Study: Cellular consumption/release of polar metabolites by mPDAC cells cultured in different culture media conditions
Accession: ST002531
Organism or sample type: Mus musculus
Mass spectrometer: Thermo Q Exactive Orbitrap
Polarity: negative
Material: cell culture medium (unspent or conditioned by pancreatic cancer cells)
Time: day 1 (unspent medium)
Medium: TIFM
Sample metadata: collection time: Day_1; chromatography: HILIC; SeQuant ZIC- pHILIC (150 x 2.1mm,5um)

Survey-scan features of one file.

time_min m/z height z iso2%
11.71 163.026 2.3e4 - -
11.71 488.848 2.2e4 - -
11.71 306.991 1.9e4 - -
11.73 349.915 9.0e4 - -
11.73 306.982 8.9e4 - -
11.73 580.103 6.8e4 - -
11.73 356.901 5.4e4 - -
11.73 486.860 4.2e4 - -
11.73 391.949 2.9e4 - -
11.73 334.973 2.2e4 - -
11.73 131.047 2.2e4 - -
11.73 316.890 2.2e4 - -
11.73 196.931 2.1e4 - -
11.73 338.890 2.0e4 - -
11.73 468.849 1.9e4 - -
11.75 152.988 1.8e5 - -
11.75 390.872 6.8e4 1 -
11.75 235.915 4.1e4 - -
11.75 470.923 3.6e4 - -
11.75 75.009 2.6e4 - -
11.75 566.056 2.5e4 - -
11.75 393.947 2.3e4 - -
11.75 114.020 2.2e4 - -
11.75 272.934 2.2e4 - -
11.75 334.964 2.1e4 - -
11.75 505.870 2.0e4 - -
11.77 253.926 1.4e5 - -
11.77 235.994 1.2e5 - -
11.77 384.960 9.9e4 1 -
11.77 96.974 4.0e4 - -
11.77 434.879 3.2e4 - -
11.77 185.966 2.4e4 - -
11.77 582.848 2.4e4 - -
11.77 310.995 2.1e4 - -
11.77 372.860 2.0e4 - -
11.79 408.882 1.6e5 1 -
11.79 76.971 1.3e5 - -
11.79 254.923 1.0e5 - -
11.79 342.932 7.8e4 - -
11.79 241.003 7.3e4 - -
11.79 176.945 5.2e4 - -
11.79 136.025 5.1e4 - -
11.79 158.945 5.0e4 - -
11.79 410.956 4.8e4 - -
11.79 332.979 3.8e4 - -
11.79 482.106 3.7e4 - -
11.79 294.883 2.9e4 - -
11.79 166.976 2.7e4 - -
11.79 108.030 2.6e4 - -
11.79 327.073 2.6e4 - -
11.79 553.714 2.3e4 - -
11.79 137.987 2.0e4 - -
11.81 313.893 5.1e4 - -
11.81 271.936 3.7e4 - -
11.81 188.421 2.2e4 - -
11.83 329.142 5.4e4 - -
11.83 176.953 3.0e4 - -
11.83 195.073 2.8e4 - -
11.83 260.894 2.5e4 - -
11.85 362.054 1.0e5 - -
11.85 265.975 7.1e4 - -
11.85 224.918 3.1e4 - -
11.85 343.953 2.8e4 - -
11.85 199.474 2.6e4 - -
11.85 606.228 2.6e4 - -
11.85 319.010 2.4e4 - -
11.87 316.965 2.1e4 - -
11.89 186.991 6.0e4 - -
11.89 177.042 2.5e4 - -
11.91 523.062 1.1e5 - -
11.91 180.054 5.1e4 - -
11.91 393.047 3.9e4 - -
11.91 263.964 3.3e4 - -
11.91 184.978 3.3e4 - -
11.91 469.048 2.3e4 - -
11.93 76.971 1.7e5 - -
11.93 199.002 4.1e4 - -
11.93 273.015 3.0e4 - -
11.93 476.962 2.9e4 - -
11.93 306.079 2.8e4 - -
11.93 334.993 2.2e4 - -
11.93 304.063 2.0e4 - -
11.93 402.900 2.0e4 - -
11.95 357.002 2.4e5 - -
11.95 282.965 1.2e5 - -
11.95 416.969 9.1e4 - -
11.95 447.066 9.1e4 - -
11.95 212.039 6.4e4 2 -
11.95 519.056 6.4e4 - -
11.95 435.069 4.5e4 - -
11.95 361.032 4.3e4 - -
11.95 324.922 3.9e4 - -
11.95 265.045 3.4e4 - -
11.95 154.976 3.0e4 - -
11.95 496.899 2.6e4 - -
11.95 434.989 2.4e4 - -
11.97 445.019 1.5e5 1 -
11.97 436.932 1.2e5 1 -
11.97 156.983 1.0e5 - -
11.97 444.918 1.0e5 - -
